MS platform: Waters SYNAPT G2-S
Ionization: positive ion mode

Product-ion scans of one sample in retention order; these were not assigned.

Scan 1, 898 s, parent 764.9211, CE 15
m/z,INTENSITY
102.0037,14
110.0714,25
119.9820,13
124.1459,13
129.1024,33
137.9692,13
189.8464,20
759.9853,12
763.3970,13
764.9166,100

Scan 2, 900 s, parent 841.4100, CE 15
m/z,INTENSITY
129.1022,100
136.0778,73
169.0977,57
223.9418,84
735.3985,55
819.1571,94
825.8113,53
830.6288,57
833.7623,62
837.4534,61

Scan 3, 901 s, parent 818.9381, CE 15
m/z,INTENSITY
110.0716,60
120.0818,75
129.1044,54
349.3269,55
741.7709,85
795.2772,61
797.8003,55
803.9009,62
816.1008,100
816.9603,72

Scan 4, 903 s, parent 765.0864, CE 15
m/z,INTENSITY
129.1035,59
539.7931,16
563.2935,16
593.3303,16
665.7034,19
685.2764,18
743.2358,25
749.8633,24
762.0891,20
765.0888,100

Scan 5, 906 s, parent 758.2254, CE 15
m/z,INTENSITY
147.0654,24
207.0322,22
221.0853,23
281.0509,100
326.9665,12
341.0167,38
342.0193,13
355.0712,12
415.0362,13
503.1092,12

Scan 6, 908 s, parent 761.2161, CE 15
m/z,INTENSITY
129.1014,26
207.0330,33
221.0852,45
281.0532,100
282.0480,39
282.0545,35
283.0505,85
341.0183,43
342.0205,36
417.0322,31

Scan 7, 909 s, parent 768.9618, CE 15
m/z,INTENSITY
129.1038,100
187.1423,68
261.1637,53
714.0659,55
727.0320,55
735.1536,51
735.3634,52
742.5665,64
743.3340,53
763.6720,48

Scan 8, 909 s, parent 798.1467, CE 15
m/z,INTENSITY
129.1016,78
315.7069,72
621.1788,65
700.4946,69
717.3551,79
736.3817,97
784.5671,100
786.8093,83
795.9518,69
796.3989,79

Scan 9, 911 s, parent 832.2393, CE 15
m/z,INTENSITY
147.0664,22
207.0321,22
221.0839,49
266.9983,31
281.0509,81
282.0504,15
326.9684,12
341.0170,32
355.0692,100
356.0693,33

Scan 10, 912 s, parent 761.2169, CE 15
m/z,INTENSITY
147.0656,34
207.0323,22
221.0828,32
223.0824,22
281.0507,100
282.0528,50
283.0442,28
283.0514,57
341.0202,20
343.0149,41

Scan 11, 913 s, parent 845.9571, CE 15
m/z,INTENSITY
129.1030,100
648.8658,41
790.5438,43
802.9343,42
816.6840,53
829.6450,78
841.8449,51
842.3417,47
843.1456,68
844.0041,61

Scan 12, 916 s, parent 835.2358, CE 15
m/z,INTENSITY
147.0657,54
221.0845,80
281.0510,100
282.0480,48
283.0483,66
343.0152,46
355.0667,92
356.0709,62
357.0617,51
357.0698,79

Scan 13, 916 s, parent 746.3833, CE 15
m/z,INTENSITY
120.0828,45
129.1026,96
136.0733,56
532.1267,37
624.3474,48
686.3807,100
686.5641,83
686.9823,44
740.3805,45
741.0848,47

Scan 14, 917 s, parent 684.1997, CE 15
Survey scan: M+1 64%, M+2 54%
m/z,INTENSITY
207.0323,49
221.0849,54
266.9986,36
281.0515,27
341.0170,100
342.0165,35
343.0156,20
355.0696,38
400.9869,20
429.0877,47

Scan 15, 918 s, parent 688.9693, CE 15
m/z,INTENSITY
120.0818,80
129.1011,76
138.0567,71
144.0679,62
343.0093,100
343.0169,85
357.0685,60
495.7418,72
583.8109,64
687.3772,82

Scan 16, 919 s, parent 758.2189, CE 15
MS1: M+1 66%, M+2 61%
m/z,INTENSITY
147.0660,26
207.0323,21
221.0847,27
281.0510,100
282.0515,23
326.9657,15
341.0175,46
342.0171,15
355.0693,17
429.0877,14

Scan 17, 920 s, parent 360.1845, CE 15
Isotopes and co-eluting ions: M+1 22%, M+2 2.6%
m/z,INTENSITY
130.0658,86
146.0589,53
158.0605,57
175.0872,100
175.0931,50
185.0982,44
250.0968,79
268.3005,78
284.0817,42
360.1855,49

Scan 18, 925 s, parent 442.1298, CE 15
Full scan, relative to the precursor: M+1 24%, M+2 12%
m/z,INTENSITY
149.0445,18
167.0890,10
207.0351,12
339.0616,12
341.0089,11
341.0222,10
355.0547,34
355.0624,100
356.0683,23
356.2399,12

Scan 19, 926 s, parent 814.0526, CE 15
m/z,INTENSITY
129.1036,76
184.0765,79
527.2623,67
550.3681,95
598.3099,78
666.3962,65
785.5936,66
786.6038,100
796.8764,64
809.1484,65

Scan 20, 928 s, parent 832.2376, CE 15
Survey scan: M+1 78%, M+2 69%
m/z,INTENSITY
147.0662,20
207.0324,20
221.0849,48
266.9981,31
281.0513,70
282.0518,17
341.0168,25
355.0692,100
356.0705,31
357.0684,14

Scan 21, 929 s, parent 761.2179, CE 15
m/z,INTENSITY
118.0541,45
147.0655,37
207.0312,26
221.0862,31
281.0504,100
282.0527,45
283.0495,50
326.9677,22
342.0188,36
343.0132,37

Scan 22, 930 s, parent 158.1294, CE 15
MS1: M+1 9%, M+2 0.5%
m/z,INTENSITY
112.0858,100
129.0665,32
131.0552,39
139.0297,33
140.0359,32

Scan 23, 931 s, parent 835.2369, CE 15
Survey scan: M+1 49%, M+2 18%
m/z,INTENSITY
147.0668,38
207.0326,29
221.0852,65
266.9982,37
281.0511,71
282.0552,43
283.0500,38
355.0689,94
356.0682,76
357.0672,100

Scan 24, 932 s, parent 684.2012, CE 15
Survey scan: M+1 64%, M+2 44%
m/z,INTENSITY
147.0668,26
207.0319,31
221.0838,39
266.9995,20
341.0182,100
342.0166,26
343.0149,21
355.0725,15
429.0866,41
430.0878,17

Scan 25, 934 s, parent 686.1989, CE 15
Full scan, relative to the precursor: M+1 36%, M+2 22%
m/z,INTENSITY
207.0329,50
221.0855,26
222.0861,21
281.0482,22
341.0166,100
342.0175,67
343.0166,55
429.0875,28
430.0869,54
431.0875,63

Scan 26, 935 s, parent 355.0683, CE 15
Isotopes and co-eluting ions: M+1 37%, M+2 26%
m/z,INTENSITY
206.9971,14
222.9361,23
250.9670,80
250.9726,27
251.9617,13
266.9923,16
267.0015,100
267.9992,24
326.9696,24
355.0679,13

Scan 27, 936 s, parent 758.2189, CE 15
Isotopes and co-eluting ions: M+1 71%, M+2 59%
m/z,INTENSITY
147.0663,24
207.0327,23
221.0846,31
281.0506,100
282.0505,30
283.0476,16
326.9664,17
341.0172,42
355.0691,20
415.0365,15

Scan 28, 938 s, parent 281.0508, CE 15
m/z,INTENSITY
176.9827,12
179.0052,10
191.0017,27
202.0512,33
205.0180,31
248.9870,100
250.9680,33
265.0183,31
266.0205,15
281.0511,36

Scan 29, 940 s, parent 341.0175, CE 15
m/z,INTENSITY
199.8969,33
240.2267,29
240.2347,100
241.2377,41
324.9822,47
325.9823,16
325.9908,15
326.9587,24
326.9673,74
341.0212,24

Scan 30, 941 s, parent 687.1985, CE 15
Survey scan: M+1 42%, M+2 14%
m/z,INTENSITY
207.0349,47
222.0855,40
281.0494,40
341.0155,43
342.0201,44
343.0183,100
344.0162,61
357.0624,35
402.9786,35
431.0836,36

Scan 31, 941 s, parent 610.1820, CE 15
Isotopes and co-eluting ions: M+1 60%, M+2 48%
m/z,INTENSITY
147.0672,17
221.0853,42
266.9967,37
267.0027,28
281.0496,55
326.9656,13
355.0695,100
356.0696,31
357.0686,22
400.9782,19

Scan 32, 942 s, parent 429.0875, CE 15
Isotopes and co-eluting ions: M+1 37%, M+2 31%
m/z,INTENSITY
147.0657,75
149.0460,25
207.0323,45
311.2921,23
324.9854,22
324.9921,23
325.9891,22
326.9628,25
341.0193,100
343.0183,30

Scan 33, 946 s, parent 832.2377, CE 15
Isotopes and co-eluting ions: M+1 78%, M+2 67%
m/z,INTENSITY
147.0661,25
207.0323,19
221.0847,45
266.9989,28
281.0512,71
282.0519,18
341.0180,26
355.0692,100
356.0713,27
357.0657,13

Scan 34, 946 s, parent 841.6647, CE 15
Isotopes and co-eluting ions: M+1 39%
m/z,INTENSITY
151.0609,3
222.1100,3
227.1978,5
239.8336,3
310.0838,9
338.0883,4
504.1468,4
611.6494,3
707.0816,3
841.6616,100

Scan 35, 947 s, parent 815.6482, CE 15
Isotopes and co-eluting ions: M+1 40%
m/z,INTENSITY
184.0731,7
326.9686,5
355.0684,7
356.0661,5
415.6800,4
547.4617,4
631.3514,4
644.1011,4
701.0145,4
815.6494,100

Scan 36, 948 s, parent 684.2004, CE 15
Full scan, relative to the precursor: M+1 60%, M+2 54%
m/z,INTENSITY
147.0655,23
207.0320,40
221.0853,32
266.9986,24
281.0510,24
341.0182,100
342.0174,27
343.0152,22
355.0688,36
429.0885,34

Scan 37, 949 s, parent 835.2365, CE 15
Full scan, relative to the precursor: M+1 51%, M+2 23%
m/z,INTENSITY
221.0835,48
267.0003,36
267.9995,38
281.0513,91
282.0502,53
283.0477,48
343.0167,35
355.0682,100
356.0701,77
357.0678,91

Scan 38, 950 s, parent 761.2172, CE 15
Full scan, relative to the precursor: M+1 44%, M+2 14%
m/z,INTENSITY
147.0658,42
207.0295,37
221.0815,37
281.0499,100
282.0516,68
283.0497,72
328.9640,30
341.0165,52
342.0180,29
343.0159,43

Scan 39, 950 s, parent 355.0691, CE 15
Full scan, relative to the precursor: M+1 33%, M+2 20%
m/z,INTENSITY
222.9352,25
250.9668,68
251.9684,26
266.9986,100
268.0017,49
268.9995,24
297.9224,13
338.0678,27
341.0211,13
341.7762,16

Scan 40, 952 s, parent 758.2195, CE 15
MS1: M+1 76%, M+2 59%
m/z,INTENSITY
147.0659,23
207.0326,25
221.0838,28
266.9980,13
281.0509,100
282.0517,27
326.9665,15
341.0182,40
355.0703,15
429.0888,15

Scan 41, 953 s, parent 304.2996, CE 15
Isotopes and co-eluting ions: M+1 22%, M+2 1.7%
m/z,INTENSITY
205.0168,13
212.2373,100
222.9376,12
248.9865,28
250.9682,39
262.1823,17
265.0177,12
266.9966,26
272.1639,9
304.2980,63

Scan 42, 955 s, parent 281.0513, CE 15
m/z,INTENSITY
191.0017,27
202.0514,24
205.0176,26
222.9359,18
248.9867,85
249.9868,26
250.9838,27
265.0197,100
267.0164,23
281.0516,49

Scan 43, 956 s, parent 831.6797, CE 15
m/z,INTENSITY
147.0670,18
221.0843,48
266.9997,30
281.0515,78
282.0523,18
341.0184,27
355.0703,100
356.0668,20
356.0750,19
357.0670,18

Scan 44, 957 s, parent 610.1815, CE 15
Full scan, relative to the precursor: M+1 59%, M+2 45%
m/z,INTENSITY
147.0661,21
221.0847,44
266.9994,61
281.0509,32
281.0562,15
282.0508,17
355.0699,100
356.0702,35
357.0690,15
400.9842,17

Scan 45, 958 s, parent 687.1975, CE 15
m/z,INTENSITY
207.0330,31
209.0323,32
221.0844,43
223.0834,35
282.0490,32
341.0173,66
342.0184,64
343.0172,100
430.0896,43
431.0857,59

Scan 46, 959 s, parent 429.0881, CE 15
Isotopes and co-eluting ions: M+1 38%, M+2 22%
m/z,INTENSITY
147.0661,70
149.0457,15
161.1516,16
207.0331,24
324.9819,15
324.9916,9
325.9878,12
341.0172,100
342.0208,17
343.0130,28

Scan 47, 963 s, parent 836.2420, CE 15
m/z,INTENSITY
223.0812,39
281.0496,44
282.0508,42
283.0475,31
355.0691,52
357.0662,44
537.4845,50
551.5049,36
563.4939,35
565.5195,100

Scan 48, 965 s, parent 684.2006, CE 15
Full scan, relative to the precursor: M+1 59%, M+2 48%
m/z,INTENSITY
147.0670,22
207.0318,37
221.0840,39
266.9991,28
281.0503,27
341.0165,100
342.0179,34
343.0137,22
355.0691,27
429.0875,42

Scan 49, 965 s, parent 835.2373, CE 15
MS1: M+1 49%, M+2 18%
m/z,INTENSITY
147.0660,34
221.0857,63
266.9982,49
281.0490,65
341.0179,46
355.0701,100
356.0711,89
357.0676,84
563.5038,54
565.5160,43

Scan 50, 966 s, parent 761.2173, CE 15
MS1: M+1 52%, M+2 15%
m/z,INTENSITY
147.0655,37
207.0327,32
221.0847,33
223.0819,35
281.0515,97
282.0479,33
282.0551,34
283.0493,100
341.0161,33
343.0143,56

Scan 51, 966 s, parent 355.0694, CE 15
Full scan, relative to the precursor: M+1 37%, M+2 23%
m/z,INTENSITY
157.1244,6
222.9370,20
248.9915,9
250.9673,80
251.9686,11
266.9976,100
267.9955,9
268.9797,13
268.9948,11
339.1836,7

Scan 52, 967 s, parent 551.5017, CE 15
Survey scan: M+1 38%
m/z,INTENSITY
109.1012,11
123.1192,9
254.2102,7
295.2015,58
298.3416,12
298.3495,15
299.3463,14
383.1414,9
547.7495,7
551.5086,100

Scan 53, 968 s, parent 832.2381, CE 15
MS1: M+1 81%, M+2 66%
m/z,INTENSITY
147.0661,16
207.0321,21
221.0844,41
222.0845,12
266.9992,30
281.0513,69
282.0511,15
341.0202,16
355.0694,100
356.0696,28

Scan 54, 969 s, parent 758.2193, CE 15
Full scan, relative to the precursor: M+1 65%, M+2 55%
m/z,INTENSITY
147.0660,31
207.0323,19
221.0833,28
281.0510,100
282.0509,26
283.0473,17
326.9647,18
341.0176,45
342.0179,14
355.0691,16

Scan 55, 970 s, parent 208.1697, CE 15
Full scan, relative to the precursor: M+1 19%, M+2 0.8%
m/z,INTENSITY
162.0914,27
163.0983,9
176.1073,30
177.1129,17
177.1177,17
178.1249,28
179.1235,15
192.1385,91
193.1453,47
208.1695,100

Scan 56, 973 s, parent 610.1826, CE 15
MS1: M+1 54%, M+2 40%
m/z,INTENSITY
147.0654,19
221.0853,37
266.9993,70
267.9969,9
268.9950,9
281.0511,44
355.0691,100
356.0699,31
357.0679,21
400.9808,17

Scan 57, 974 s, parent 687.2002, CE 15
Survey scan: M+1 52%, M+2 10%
m/z,INTENSITY
147.0671,42
207.0330,35
221.0845,30
268.9945,27
341.0168,65
342.0181,40
343.0164,100
357.0677,47
431.0866,46
432.0853,29

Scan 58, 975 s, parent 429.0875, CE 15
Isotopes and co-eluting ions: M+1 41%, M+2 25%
m/z,INTENSITY
147.0635,58
147.0687,34
270.0435,24
270.3262,27
324.9870,63
325.9927,25
326.9634,49
341.0169,100
341.0240,45
342.0149,48

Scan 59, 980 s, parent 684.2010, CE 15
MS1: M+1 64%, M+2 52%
m/z,INTENSITY
147.0661,26
207.0326,39
221.0849,39
266.9990,23
281.0496,27
341.0179,100
342.0188,25
343.0156,23
355.0695,34
429.0879,40

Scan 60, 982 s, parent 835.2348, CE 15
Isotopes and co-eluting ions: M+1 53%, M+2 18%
m/z,INTENSITY
221.0847,87
222.0850,38
268.9987,28
281.0512,100
282.0511,42
283.0477,65
341.0176,31
355.0701,88
356.0693,100
357.0648,72

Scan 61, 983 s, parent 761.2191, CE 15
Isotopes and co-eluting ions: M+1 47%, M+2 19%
m/z,INTENSITY
147.0660,30
207.0317,21
221.0850,27
281.0508,100
282.0479,32
283.0482,65
341.0194,21
342.0177,24
343.0163,42
761.2224,19

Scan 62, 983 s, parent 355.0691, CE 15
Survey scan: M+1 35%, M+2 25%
m/z,INTENSITY
250.9673,100
251.9675,25
252.9654,20
266.9963,62
267.0024,74
267.9985,40
324.9809,24
324.9902,29
326.9639,24
355.0677,27

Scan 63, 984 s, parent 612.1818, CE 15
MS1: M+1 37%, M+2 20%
m/z,INTENSITY
147.0671,31
221.0847,50
266.9947,42
268.9961,61
281.0524,56
282.0517,37
283.0461,33
355.0692,79
356.0659,30
357.0697,100

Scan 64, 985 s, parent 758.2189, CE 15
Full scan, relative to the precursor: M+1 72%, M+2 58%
m/z,INTENSITY
147.0659,27
207.0322,19
221.0846,29
281.0510,100
282.0507,26
326.9652,15
341.0176,42
355.0691,16
415.0355,15
429.0861,16

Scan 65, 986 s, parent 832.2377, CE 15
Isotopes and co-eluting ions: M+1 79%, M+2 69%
m/z,INTENSITY
147.0663,18
207.0327,18
221.0842,47
266.9996,28
281.0504,75
282.0520,17
341.0198,13
355.0692,100
356.0707,33
357.0681,19

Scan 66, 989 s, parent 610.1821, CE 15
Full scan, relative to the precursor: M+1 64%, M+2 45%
m/z,INTENSITY
147.0660,28
221.0837,57
266.9984,78
267.9994,14
281.0510,55
326.9641,14
355.0697,100
356.0675,13
357.0666,15
400.9852,21

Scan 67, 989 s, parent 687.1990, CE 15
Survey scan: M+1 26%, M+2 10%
m/z,INTENSITY
147.0651,29
207.0311,36
221.0855,32
266.9974,31
341.0164,81
342.0178,61
343.0148,100
344.0169,28
355.0694,28
430.0883,30

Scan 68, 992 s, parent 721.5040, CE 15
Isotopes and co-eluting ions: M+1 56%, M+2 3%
m/z,INTENSITY
136.0774,44
168.1399,35
221.0840,48
236.1481,60
259.2464,48
300.2927,100
324.9903,45
469.3585,42
504.3380,36
543.4365,35

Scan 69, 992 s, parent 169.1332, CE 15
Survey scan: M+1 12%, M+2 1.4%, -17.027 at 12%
m/z,INTENSITY
111.0931,100
124.0504,61
128.0652,68
134.9955,54

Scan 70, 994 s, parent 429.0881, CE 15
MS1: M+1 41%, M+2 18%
m/z,INTENSITY
147.0642,26
147.0683,22
149.0438,17
190.9993,17
311.2918,43
324.9854,33
326.9700,25
328.3342,16
341.0161,100
342.0134,18

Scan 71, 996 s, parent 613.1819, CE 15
m/z,INTENSITY
266.9988,98
267.9970,68
268.9960,54
281.0516,61
282.0506,40
283.0508,72
355.0736,50
356.0698,59
357.0667,100
402.9822,54

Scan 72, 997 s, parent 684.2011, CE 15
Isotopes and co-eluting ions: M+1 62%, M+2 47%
m/z,INTENSITY
147.0661,22
207.0333,33
221.0842,35
266.9987,29
281.0505,27
341.0177,100
342.0178,26
343.0153,18
355.0697,37
429.0877,38

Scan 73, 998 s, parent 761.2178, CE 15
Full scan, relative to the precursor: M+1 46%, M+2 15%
m/z,INTENSITY
147.0658,31
207.0311,22
221.0831,21
281.0506,100
282.0512,46
283.0489,60
341.0175,28
342.0163,23
343.0130,25
505.1062,17

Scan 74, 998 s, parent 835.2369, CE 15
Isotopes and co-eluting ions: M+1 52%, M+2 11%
m/z,INTENSITY
147.0642,28
221.0836,60
266.9988,47
281.0509,91
282.0528,54
283.0482,44
343.0173,32
355.0685,97
356.0688,68
357.0671,100

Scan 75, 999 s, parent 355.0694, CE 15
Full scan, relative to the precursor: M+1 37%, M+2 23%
m/z,INTENSITY
103.0751,10
106.1150,68
178.9658,11
250.9611,11
250.9695,57
266.9995,100
267.0057,26
267.9968,25
268.9895,16
324.9918,19

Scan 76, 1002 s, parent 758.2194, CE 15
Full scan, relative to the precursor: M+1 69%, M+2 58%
m/z,INTENSITY
147.0661,29
207.0322,25
221.0853,28
281.0511,100
282.0504,26
283.0493,15
326.9658,20
341.0179,48
355.0686,18
415.0362,18

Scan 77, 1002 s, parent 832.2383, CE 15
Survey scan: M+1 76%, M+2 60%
m/z,INTENSITY
147.0656,18
207.0322,17
221.0842,42
266.9998,31
281.0515,71
282.0522,18
341.0178,28
355.0691,100
356.0698,30
357.0684,19

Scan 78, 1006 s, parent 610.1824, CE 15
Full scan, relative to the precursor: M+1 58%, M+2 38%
m/z,INTENSITY
147.0661,36
221.0838,67
266.9989,100
267.9972,20
281.0511,71
355.0623,40
355.0690,97
356.0696,43
357.0653,21
400.9845,31

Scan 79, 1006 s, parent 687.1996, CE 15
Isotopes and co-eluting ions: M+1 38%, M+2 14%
m/z,INTENSITY
221.0840,45
222.0832,26
266.9996,20
341.0205,45
342.0195,54
343.0161,100
344.0128,34
357.0699,23
431.0867,46
432.0834,21

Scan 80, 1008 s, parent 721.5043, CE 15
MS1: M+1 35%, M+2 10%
m/z,INTENSITY
140.1068,57
169.1332,40
229.1518,43
382.4083,41
437.7529,61
579.5055,45
694.5933,53
704.6106,100
708.8809,65
721.5094,59

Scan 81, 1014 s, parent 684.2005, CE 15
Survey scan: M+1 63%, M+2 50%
m/z,INTENSITY
147.0661,18
207.0325,34
221.0841,31
266.9988,27
281.0500,25
341.0175,100
342.0172,28
355.0686,37
429.0884,47
430.0884,21

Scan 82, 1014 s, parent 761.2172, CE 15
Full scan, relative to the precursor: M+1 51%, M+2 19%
m/z,INTENSITY
147.0656,39
207.0337,29
221.0855,26
281.0508,100
282.0473,27
282.0554,37
283.0435,21
283.0491,54
341.0163,34
343.0127,29

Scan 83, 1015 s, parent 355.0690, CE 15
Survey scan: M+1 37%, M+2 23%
m/z,INTENSITY
178.9597,23
222.9392,42
250.9679,100
251.9758,22
266.9909,40
266.9998,92
267.9737,22
268.9958,20
324.9877,28
339.1872,25

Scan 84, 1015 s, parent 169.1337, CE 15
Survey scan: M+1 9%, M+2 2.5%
m/z,INTENSITY
128.0651,100
137.0801,52
152.1074,30
153.1355,34
169.1353,32

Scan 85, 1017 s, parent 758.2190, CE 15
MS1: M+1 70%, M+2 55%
m/z,INTENSITY
147.0659,25
207.0325,19
221.0843,22
281.0508,100
282.0510,27
283.0484,12
326.9651,15
341.0172,44
355.0705,14
415.0363,13

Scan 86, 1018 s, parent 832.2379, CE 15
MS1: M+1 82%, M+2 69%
m/z,INTENSITY
147.0661,20
207.0330,21
221.0849,46
266.9988,34
281.0507,67
282.0516,18
341.0171,26
355.0694,100
356.0700,36
357.0668,15

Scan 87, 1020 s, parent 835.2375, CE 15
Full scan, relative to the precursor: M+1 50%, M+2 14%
m/z,INTENSITY
221.0844,49
222.0841,38
267.0001,44
281.0500,100
283.0471,38
355.0696,82
356.0673,37
356.0741,39
357.0670,95
358.0665,30

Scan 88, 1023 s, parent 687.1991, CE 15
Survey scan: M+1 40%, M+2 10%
m/z,INTENSITY
106.0672,29
147.0667,34
209.0300,30
221.0858,45
341.0172,60
342.0158,33
343.0152,100
357.0677,46
430.0862,29
431.0841,38

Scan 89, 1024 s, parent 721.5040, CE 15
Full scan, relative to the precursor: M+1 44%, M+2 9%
m/z,INTENSITY
140.1041,77
155.1303,47
283.2641,71
306.2755,100
309.2792,94
311.2891,68
338.2289,50
426.3524,77
503.5725,98
721.5048,58

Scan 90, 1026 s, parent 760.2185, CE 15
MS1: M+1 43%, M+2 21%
m/z,INTENSITY
147.0659,30
207.0334,26
221.0848,24
281.0512,100
282.0513,61
283.0487,40
326.9640,20
341.0174,47
342.0188,26
343.0150,27

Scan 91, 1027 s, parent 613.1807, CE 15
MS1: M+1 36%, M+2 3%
m/z,INTENSITY
124.1555,89
169.7960,47
221.0866,78
267.0022,45
267.9978,44
269.0016,50
355.0738,59
357.0684,100
358.0715,80
402.9844,50

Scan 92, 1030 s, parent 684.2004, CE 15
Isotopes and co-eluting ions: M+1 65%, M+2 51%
m/z,INTENSITY
147.0657,29
207.0328,39
221.0850,44
266.9987,29
281.0498,19
341.0175,100
342.0180,36
343.0161,21
355.0690,45
429.0877,40

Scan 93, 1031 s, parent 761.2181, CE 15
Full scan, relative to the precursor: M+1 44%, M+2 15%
m/z,INTENSITY
147.0661,35
221.0853,29
222.0841,26
223.0840,24
281.0514,100
282.0519,72
283.0487,79
341.0179,37
342.0189,31
343.0171,39

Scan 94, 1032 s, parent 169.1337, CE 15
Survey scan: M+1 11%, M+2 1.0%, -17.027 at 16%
m/z,INTENSITY
112.0950,42
118.0732,100
128.0627,27
146.0632,41
153.0953,37
166.1074,36
169.1334,76

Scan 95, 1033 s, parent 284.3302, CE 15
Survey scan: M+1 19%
m/z,INTENSITY
107.0881,5
147.8767,7
177.0630,66
183.2176,6
204.1776,5
229.9850,8
250.9683,14
252.9687,5
266.9993,6
284.3324,100

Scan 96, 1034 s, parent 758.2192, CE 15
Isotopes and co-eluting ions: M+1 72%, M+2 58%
m/z,INTENSITY
147.0658,26
207.0327,19
221.0849,28
281.0509,100
282.0519,27
283.0478,15
326.9648,16
341.0178,39
355.0694,17
415.0355,15

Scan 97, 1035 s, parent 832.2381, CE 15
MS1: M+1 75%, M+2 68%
m/z,INTENSITY
147.0663,16
207.0329,20
221.0847,42
266.9982,28
281.0508,73
282.0512,19
341.0177,28
355.0691,100
356.0663,18
356.0740,14

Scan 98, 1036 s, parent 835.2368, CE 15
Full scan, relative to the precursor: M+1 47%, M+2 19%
m/z,INTENSITY
221.0859,50
222.0853,35
266.9962,37
281.0503,100
283.0468,46
341.0172,38
355.0703,84
356.0696,68
357.0648,67
835.2358,38

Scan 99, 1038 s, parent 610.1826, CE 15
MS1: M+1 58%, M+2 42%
m/z,INTENSITY
147.0665,25
221.0846,52
266.9991,83
267.9996,26
281.0517,64
355.0689,100
356.0682,26
357.0644,18
400.9848,27
401.9821,11

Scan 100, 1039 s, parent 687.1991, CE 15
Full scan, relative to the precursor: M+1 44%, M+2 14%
m/z,INTENSITY
147.0656,32
207.0324,48
221.0854,31
267.0001,30
341.0163,88
342.0206,72
343.0138,100
344.0145,35
357.0656,54
431.0869,57
